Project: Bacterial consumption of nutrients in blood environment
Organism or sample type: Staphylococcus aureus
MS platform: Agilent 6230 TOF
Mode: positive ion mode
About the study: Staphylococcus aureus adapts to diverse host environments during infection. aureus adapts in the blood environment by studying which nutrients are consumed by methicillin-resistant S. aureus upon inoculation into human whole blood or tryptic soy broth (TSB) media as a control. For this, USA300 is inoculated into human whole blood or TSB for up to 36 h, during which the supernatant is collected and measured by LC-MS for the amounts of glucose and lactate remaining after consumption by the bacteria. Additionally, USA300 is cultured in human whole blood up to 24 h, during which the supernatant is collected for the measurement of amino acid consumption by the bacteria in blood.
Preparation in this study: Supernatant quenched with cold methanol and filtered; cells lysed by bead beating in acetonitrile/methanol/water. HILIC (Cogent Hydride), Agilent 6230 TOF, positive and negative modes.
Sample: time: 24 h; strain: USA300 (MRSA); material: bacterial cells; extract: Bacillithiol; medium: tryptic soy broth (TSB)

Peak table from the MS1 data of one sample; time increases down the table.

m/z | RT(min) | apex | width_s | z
431.169 | 4.95 | 6.3e3 | 7 | -
206.194 | 4.95 | 5.8e3 | 21 | -
202.221 | 4.96 | 5.0e4 | 14 | 1
574.292 | 4.96 | 1.7e4 | 15 | 1
396.333 | 4.96 | 1.3e4 | 17 | -
520.348 | 4.96 | 1.0e4 | 41 | -
580.324 | 4.96 | 6.5e3 | 26 | -
303.315 | 4.96 | 6.1e3 | 13 | -
359.134 | 4.96 | 6.0e3 | 53 | -
596.274 | 4.98 | 2.2e4 | 15 | 1
61.046 | 4.98 | 1.2e4 | 27 | -
314.240 | 4.98 | 1.1e4 | 18 | -
267.161 | 4.98 | 7.7e3 | 19 | -
108.077 | 4.98 | 7.7e3 | 20 | -
360.329 | 4.98 | 5.8e3 | 61 | -
406.336 | 5.00 | 2.9e4 | 67 | 1
155.069 | 5.00 | 2.4e4 | 97 | -
88.109 | 5.00 | 1.6e4 | 59 | -
197.036 | 5.00 | 1.0e4 | 109 | -
344.233 | 5.00 | 9.6e3 | 24 | -
598.377 | 5.00 | 9.2e3 | 19 | -
264.116 | 5.00 | 9.1e3 | 24 | -
216.928 | 5.00 | 6.8e3 | 51 | -
726.469 | 5.01 | 6.9e3 | 123 | -
280.146 | 5.01 | 6.5e3 | 18 | -
206.089 | 5.03 | 1.9e4 | 6 | -
393.216 | 5.03 | 1.4e4 | 32 | -
284.205 | 5.03 | 1.3e4 | 89 | -
538.400 | 5.03 | 1.1e4 | 59 | -
394.245 | 5.03 | 9.2e3 | 33 | -
371.125 | 5.05 | 2.3e4 | 59 | -
288.296 | 5.05 | 2.3e4 | 21 | -
83.055 | 5.05 | 1.1e4 | 40 | -
389.144 | 5.05 | 7.0e3 | 30 | -
228.142 | 5.06 | 1.8e4 | 44 | -
462.250 | 5.06 | 1.3e4 | 15 | -
247.103 | 5.06 | 1.2e4 | 9 | -
473.350 | 5.06 | 1.0e4 | 56 | -
209.081 | 5.06 | 8.4e3 | 9 | -
256.305 | 5.06 | 6.9e3 | 4 | -
